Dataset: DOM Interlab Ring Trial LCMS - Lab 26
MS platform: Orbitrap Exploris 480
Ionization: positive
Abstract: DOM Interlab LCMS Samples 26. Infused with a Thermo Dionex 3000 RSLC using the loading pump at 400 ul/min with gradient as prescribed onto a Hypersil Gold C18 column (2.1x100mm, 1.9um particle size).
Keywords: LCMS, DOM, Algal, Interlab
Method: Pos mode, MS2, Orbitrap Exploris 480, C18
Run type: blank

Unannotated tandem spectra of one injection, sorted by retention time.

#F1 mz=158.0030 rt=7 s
strong (>30%): 125.0024
medium (5-30%): 97.0075 106.9919 158.0028
weak (<5%): 78.9969 148.0186

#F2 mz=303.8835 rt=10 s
strong (>30%): 202.0777
medium (5-30%): 203.0837 208.8830 226.8935 280.8676
weak (<5%): 190.8728

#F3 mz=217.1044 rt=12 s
strong (>30%): 202.0777 217.1048
medium (5-30%): 203.0841
weak (<5%): 60.8893 111.0443 140.9405

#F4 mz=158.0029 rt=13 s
strong (>30%): 106.9919 125.0025
medium (5-30%): 97.0076 158.0029
weak (<5%): 78.9970

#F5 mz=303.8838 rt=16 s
strong (>30%): 202.0777 208.8831 226.8938 280.8679
medium (5-30%): 203.0845
weak (<5%): 151.1963 180.8892 190.8728 243.8682 301.8264

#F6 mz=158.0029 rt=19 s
strong (>30%): 106.9919 125.0025
medium (5-30%): 97.0076 158.0030
weak (<5%): 78.9970

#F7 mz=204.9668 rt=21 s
strong (>30%): 202.0777
medium (5-30%): 203.0844

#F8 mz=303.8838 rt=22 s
strong (>30%): 202.0777 208.8827 226.8936 280.8676
medium (5-30%): 203.0840
weak (<5%): 236.8779 303.8843

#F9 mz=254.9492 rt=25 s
strong (>30%): 202.0777
medium (5-30%): 121.9666 187.9020 203.0847 213.9231 231.8909
weak (<5%): 121.1014 123.9649 195.1377 237.1855

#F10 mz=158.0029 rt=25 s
strong (>30%): 125.0025
medium (5-30%): 97.0075 106.9919 158.0028
weak (<5%): 148.0182

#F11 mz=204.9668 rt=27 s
strong (>30%): 202.0777
medium (5-30%): 84.9597 203.0854
weak (<5%): 187.1111

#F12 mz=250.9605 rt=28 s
strong (>30%): 202.0777 227.9445
medium (5-30%): 203.0853 204.9287 222.9393 245.9552
weak (<5%): 138.9790 209.9336

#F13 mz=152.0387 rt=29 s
strong (>30%): 107.9598 129.0198 147.0307
medium (5-30%): 83.0146 101.0249 106.0042 111.0096 119.0359 128.0192 146.0301

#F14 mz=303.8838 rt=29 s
strong (>30%): 202.0777 208.8828 226.8934 280.8677
medium (5-30%): 190.8724 203.0845
weak (<5%): 141.8937 243.8683 252.8723 298.8787

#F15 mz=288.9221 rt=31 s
strong (>30%): 90.9766 202.0777 220.9345
medium (5-30%): 203.0844
weak (<5%): 288.9224

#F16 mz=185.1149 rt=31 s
strong (>30%): 117.9797 161.9695 185.1148
medium (5-30%): 99.9691 116.9717 140.9956 143.9588 179.9550 179.9803
weak (<5%): 135.9901

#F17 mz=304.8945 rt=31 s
strong (>30%): 90.9766 202.0777
medium (5-30%): 203.0854 236.9066 253.8812
weak (<5%): 208.8828 227.8946 234.8401 268.8743 281.8691

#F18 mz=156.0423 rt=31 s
strong (>30%): 156.0422
medium (5-30%): 113.9636 114.9675 130.0630 131.9745 132.9748
weak (<5%): 42.9424 132.9583

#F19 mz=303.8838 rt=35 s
strong (>30%): 202.0777 226.8936 280.8676
medium (5-30%): 203.0840 208.8831 223.9866 285.9419
weak (<5%): 298.8793

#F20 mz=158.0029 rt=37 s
strong (>30%): 106.9919 125.0025
medium (5-30%): 97.0075 158.0029

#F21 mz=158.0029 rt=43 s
strong (>30%): 125.0025
medium (5-30%): 97.0076 106.9919 158.0028
weak (<5%): 148.0185

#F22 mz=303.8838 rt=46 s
strong (>30%): 202.0777 208.8830 226.8938 280.8679
medium (5-30%): 190.8730 203.0844 298.8787
weak (<5%): 77.0972

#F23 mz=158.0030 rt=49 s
strong (>30%): 125.0025
medium (5-30%): 97.0075 106.9919 158.0028

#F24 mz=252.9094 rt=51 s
strong (>30%): 202.0777
medium (5-30%): 97.0284 121.9662 152.0567 185.9040 203.0850 229.8937
weak (<5%): 95.0856 144.9822 195.1017

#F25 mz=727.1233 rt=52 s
strong (>30%): 152.0567 202.0777 364.0653
medium (5-30%): 203.0854

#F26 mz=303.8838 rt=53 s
strong (>30%): 202.0777 208.8830 226.8937 280.8676
medium (5-30%): 203.0836 223.9864
weak (<5%): 180.8887 190.8735 285.9395 303.8835

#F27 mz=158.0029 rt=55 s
strong (>30%): 125.0025
medium (5-30%): 97.0076 106.9919 158.0029

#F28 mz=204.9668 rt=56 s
strong (>30%): 202.0777
medium (5-30%): 203.0851
weak (<5%): 145.1016 163.1119 187.1111

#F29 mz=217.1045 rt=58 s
strong (>30%): 202.0777 217.1048
medium (5-30%): 203.0852
weak (<5%): 65.9317 176.1628 212.0734

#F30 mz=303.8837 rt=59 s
strong (>30%): 202.0777 208.8829 226.8936 280.8676
medium (5-30%): 190.8728 203.0830
weak (<5%): 105.8528 252.8718 301.6874 303.8836

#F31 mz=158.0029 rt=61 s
strong (>30%): 125.0025
medium (5-30%): 97.0076 106.9919 158.0028
weak (<5%): 148.0183

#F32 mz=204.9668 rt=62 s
strong (>30%): 202.0777
medium (5-30%): 203.0845
weak (<5%): 163.1120

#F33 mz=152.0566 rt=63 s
strong (>30%): 152.0567
medium (5-30%): 129.0195 147.0307
weak (<5%): 93.9071 145.1197

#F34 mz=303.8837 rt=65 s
strong (>30%): 202.0777 208.8831 226.8936 280.8679
medium (5-30%): 190.8725 203.0849 236.8783 298.8783
weak (<5%): 85.0552

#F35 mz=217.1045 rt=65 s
strong (>30%): 202.0777 217.1048
medium (5-30%): 203.0840
weak (<5%): 173.0812 199.1119

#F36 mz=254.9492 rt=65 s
strong (>30%): 202.0777
medium (5-30%): 121.9663 123.9645 187.9018 203.0854 213.9228 231.8909
weak (<5%): 152.8210 152.8896 195.1379

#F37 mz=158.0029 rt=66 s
strong (>30%): 125.0025
medium (5-30%): 97.0075 106.9919 158.0028

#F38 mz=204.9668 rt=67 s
strong (>30%): 202.0777
medium (5-30%): 203.0852
weak (<5%): 145.1017 149.0601 152.0839

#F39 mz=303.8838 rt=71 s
strong (>30%): 202.0777 208.8829 226.8936 280.8678
medium (5-30%): 190.8725 203.0852
weak (<5%): 151.8765 243.8678 298.8798

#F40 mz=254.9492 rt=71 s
strong (>30%): 202.0777
medium (5-30%): 121.9661 123.9647 128.8647 187.9021 203.0851 213.9229 231.8913
weak (<5%): 83.0855 95.0856

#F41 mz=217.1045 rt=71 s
strong (>30%): 202.0777 217.1048
medium (5-30%): 203.0851
weak (<5%): 55.0222 111.0439 178.0510

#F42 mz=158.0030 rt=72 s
strong (>30%): 125.0025
medium (5-30%): 97.0076 106.9919 158.0028
weak (<5%): 148.0186

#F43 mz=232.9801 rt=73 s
strong (>30%): 194.9407 202.0777 212.9513
medium (5-30%): 184.9569 203.0852
weak (<5%): 209.9645 217.9574

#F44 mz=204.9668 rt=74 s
strong (>30%): 202.0777
medium (5-30%): 203.0842
weak (<5%): 159.1172 163.1124

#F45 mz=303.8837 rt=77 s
strong (>30%): 202.0777 208.8830 226.8935 280.8678
medium (5-30%): 203.0845 298.8781
weak (<5%): 65.0938 180.8883 236.8773 254.8872

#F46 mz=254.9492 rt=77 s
strong (>30%): 202.0777
medium (5-30%): 121.9662 123.9645 128.8647 187.9019 203.0856 213.9228 231.8918
weak (<5%): 123.0808 152.8578

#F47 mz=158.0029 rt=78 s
strong (>30%): 125.0026
medium (5-30%): 97.0076 106.9919 158.0029

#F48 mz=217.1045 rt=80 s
strong (>30%): 202.0777 217.1048
medium (5-30%): 203.0840
weak (<5%): 51.0413 139.1123

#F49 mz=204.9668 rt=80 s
strong (>30%): 202.0777
medium (5-30%): 203.0855
weak (<5%): 59.0389 114.9718

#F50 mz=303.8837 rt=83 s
strong (>30%): 202.0777 208.8828 226.8936 280.8676
medium (5-30%): 190.8724 203.0847
weak (<5%): 236.8777 298.8787 303.8851

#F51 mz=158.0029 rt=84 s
strong (>30%): 125.0025
medium (5-30%): 97.0076 106.9919 158.0029

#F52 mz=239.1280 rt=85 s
strong (>30%): 202.0777
medium (5-30%): 89.0598 167.0555 179.1064 203.0857 239.1275
weak (<5%): 95.0486 123.0807 152.8636 221.1164

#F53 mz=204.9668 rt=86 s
strong (>30%): 202.0777
medium (5-30%): 203.0833
weak (<5%): 110.8602 133.1014 145.1014 163.0753 163.1116 176.9725

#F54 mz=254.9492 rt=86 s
strong (>30%): 202.0777
medium (5-30%): 121.9662 123.9645 187.9017 203.0851 213.9228 231.8913
weak (<5%): 195.1375 231.9332

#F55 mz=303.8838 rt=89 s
strong (>30%): 202.0777 208.8831 226.8936 280.8679
medium (5-30%): 152.8869 190.8730 203.0824 298.8787
weak (<5%): 56.0856 152.8942

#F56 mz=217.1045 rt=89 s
strong (>30%): 202.0777 217.1049
medium (5-30%): 203.0831
weak (<5%): 94.9887 97.1095 99.0438 99.0477 111.0805 189.2401 205.9070

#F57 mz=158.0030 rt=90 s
strong (>30%): 125.0025
medium (5-30%): 97.0076 106.9919 158.0028

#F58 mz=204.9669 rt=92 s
strong (>30%): 202.0777
medium (5-30%): 114.9718 159.1170 203.0848
weak (<5%): 54.9815 134.1031 145.1016 163.1120

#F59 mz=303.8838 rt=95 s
strong (>30%): 202.0777 208.8830 226.8937 280.8677
medium (5-30%): 190.8726 203.0849 254.8886 298.8788
weak (<5%): 282.8714 303.8841

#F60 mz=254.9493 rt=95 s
strong (>30%): 202.0777
medium (5-30%): 121.9663 123.9647 187.9020 195.1378 203.0850 213.9226 231.8917 231.9341
weak (<5%): 107.0856

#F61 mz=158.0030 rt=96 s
strong (>30%): 125.0025
medium (5-30%): 97.0076 106.9919 158.0029

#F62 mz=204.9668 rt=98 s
strong (>30%): 202.0777
medium (5-30%): 203.0860
weak (<5%): 114.9713 176.9724 187.1116 189.1950 203.0956

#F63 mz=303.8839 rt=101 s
strong (>30%): 202.0777 208.8831 226.8935 280.8678
medium (5-30%): 203.0840
weak (<5%): 254.8901 298.8768 303.8856

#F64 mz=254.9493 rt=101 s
strong (>30%): 202.0777
medium (5-30%): 111.0442 121.9663 123.9645 128.8651 187.9018 195.1380 203.0841 213.9234 231.8910

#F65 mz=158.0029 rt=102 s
strong (>30%): 125.0025
medium (5-30%): 97.0076 106.9919 158.0028
weak (<5%): 148.0186

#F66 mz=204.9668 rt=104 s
strong (>30%): 202.0777
medium (5-30%): 203.0852
weak (<5%): 145.1010

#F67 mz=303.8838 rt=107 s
strong (>30%): 202.0777 208.8831 226.8935 280.8676
medium (5-30%): 190.8729 203.0855
weak (<5%): 252.8724 254.8889

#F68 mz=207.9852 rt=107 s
strong (>30%): 184.9694 202.0777
medium (5-30%): 203.0855 207.9853
weak (<5%): 59.9936 60.8889 149.0596 174.9851

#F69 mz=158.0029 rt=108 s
strong (>30%): 125.0025
medium (5-30%): 97.0076 106.9919 158.0029

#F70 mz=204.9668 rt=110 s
strong (>30%): 202.0777
medium (5-30%): 203.0845
weak (<5%): 148.8666 159.1171 163.1118

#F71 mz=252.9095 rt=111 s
strong (>30%): 202.0777
medium (5-30%): 121.9662 126.8664 185.9034 203.0858 229.8935
weak (<5%): 103.9559 144.9820 206.8771 252.9099

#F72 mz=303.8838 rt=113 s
strong (>30%): 202.0777 208.8829 226.8934 280.8675
medium (5-30%): 190.8731 203.0855
weak (<5%): 56.0795 135.1683 254.8885 298.8779

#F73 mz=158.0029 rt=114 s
strong (>30%): 125.0025
medium (5-30%): 97.0075 106.9919 158.0027
weak (<5%): 148.0184

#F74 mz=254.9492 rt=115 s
strong (>30%): 202.0777
medium (5-30%): 121.9663 123.9646 167.1070 187.9020 195.1383 203.0856 213.9230 231.8916
weak (<5%): 97.0649

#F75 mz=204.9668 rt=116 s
strong (>30%): 202.0777
medium (5-30%): 203.0850
weak (<5%): 114.9716

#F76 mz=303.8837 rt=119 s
strong (>30%): 202.0777 208.8830 226.8936 280.8678
medium (5-30%): 203.0845 298.8783
weak (<5%): 190.8727 254.8884 262.8578 303.8843

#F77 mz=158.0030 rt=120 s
strong (>30%): 106.9919 125.0025
medium (5-30%): 97.0075 158.0029
weak (<5%): 78.9969 148.0187

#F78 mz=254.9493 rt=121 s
strong (>30%): 202.0777
medium (5-30%): 121.9664 123.9646 187.9023 195.1383 203.0846 213.9226 231.8918 231.9339
weak (<5%): 195.1018

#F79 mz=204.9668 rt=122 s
strong (>30%): 202.0777
medium (5-30%): 203.0840

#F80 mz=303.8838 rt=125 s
strong (>30%): 202.0777 208.8828 226.8934 280.8678
medium (5-30%): 190.8722 203.0849
weak (<5%): 236.8765 252.8725 254.8896

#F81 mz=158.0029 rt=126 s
strong (>30%): 106.9919 125.0025
medium (5-30%): 97.0076 158.0029
weak (<5%): 78.9970 148.0183

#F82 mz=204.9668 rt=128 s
strong (>30%): 202.0777
medium (5-30%): 203.0850
weak (<5%): 111.9414 159.1174

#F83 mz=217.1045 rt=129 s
strong (>30%): 202.0777 217.1046
medium (5-30%): 203.0853
weak (<5%): 83.9241

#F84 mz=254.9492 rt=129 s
strong (>30%): 202.0777
medium (5-30%): 121.9665 123.9646 128.8648 187.9021 195.1374 203.0829 213.9227 231.8909
weak (<5%): 121.1008

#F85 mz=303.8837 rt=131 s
strong (>30%): 202.0777 208.8831 226.8938 280.8678
medium (5-30%): 203.0847
weak (<5%): 190.8731 252.8725 303.8846

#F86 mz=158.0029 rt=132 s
strong (>30%): 106.9919 125.0025
medium (5-30%): 97.0075 158.0028
weak (<5%): 78.9969 148.0186

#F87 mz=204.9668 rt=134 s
strong (>30%): 202.0777
medium (5-30%): 163.1120 203.0852
weak (<5%): 145.1012

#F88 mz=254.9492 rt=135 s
strong (>30%): 202.0777
medium (5-30%): 121.9665 123.9643 187.9019 203.0851 213.9226 231.8911
weak (<5%): 105.1003 128.8648 195.1380

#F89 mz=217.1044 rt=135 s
strong (>30%): 202.0777 217.1047
medium (5-30%): 203.0858
weak (<5%): 56.0572 132.8930 147.9686 173.0810 189.0922 193.9880

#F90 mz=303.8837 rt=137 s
strong (>30%): 202.0777 208.8829 226.8934 280.8676
medium (5-30%): 190.8723 203.0857 249.9105
weak (<5%): 54.0825 252.8724 298.8780

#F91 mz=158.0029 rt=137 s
strong (>30%): 106.9919 125.0025
medium (5-30%): 97.0076 148.0186 158.0028
weak (<5%): 78.9970

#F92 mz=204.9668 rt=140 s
strong (>30%): 202.0777
medium (5-30%): 203.0847
weak (<5%): 114.9714 146.9033

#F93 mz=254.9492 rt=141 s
strong (>30%): 202.0777
medium (5-30%): 121.9663 123.9643 187.9019 203.0856 213.9226 231.8907
weak (<5%): 111.0438 195.1021 195.1378

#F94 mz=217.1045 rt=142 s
strong (>30%): 202.0777 217.1048
medium (5-30%): 203.0843
weak (<5%): 111.0438

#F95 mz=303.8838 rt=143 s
strong (>30%): 202.0777 208.8830 226.8936 280.8679
medium (5-30%): 190.8728 203.0829 252.8720
weak (<5%): 303.8834

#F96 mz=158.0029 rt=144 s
strong (>30%): 125.0025
medium (5-30%): 97.0075 106.9919 158.0028
weak (<5%): 148.0185

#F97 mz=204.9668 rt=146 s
strong (>30%): 202.0777
medium (5-30%): 163.1115 203.0843
weak (<5%): 63.9795 99.0223 129.9267

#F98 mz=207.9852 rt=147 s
strong (>30%): 184.9693 202.0777
medium (5-30%): 174.9849 203.0852 207.9856
weak (<5%): 55.8971 93.0366 100.0037

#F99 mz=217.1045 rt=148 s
strong (>30%): 202.0777 217.1047
medium (5-30%): 203.0849
weak (<5%): 121.1010

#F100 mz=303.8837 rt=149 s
strong (>30%): 202.0777 208.8830 226.8936 280.8677
medium (5-30%): 190.8727 203.0857
weak (<5%): 180.8885 243.8681 252.8733 303.8832
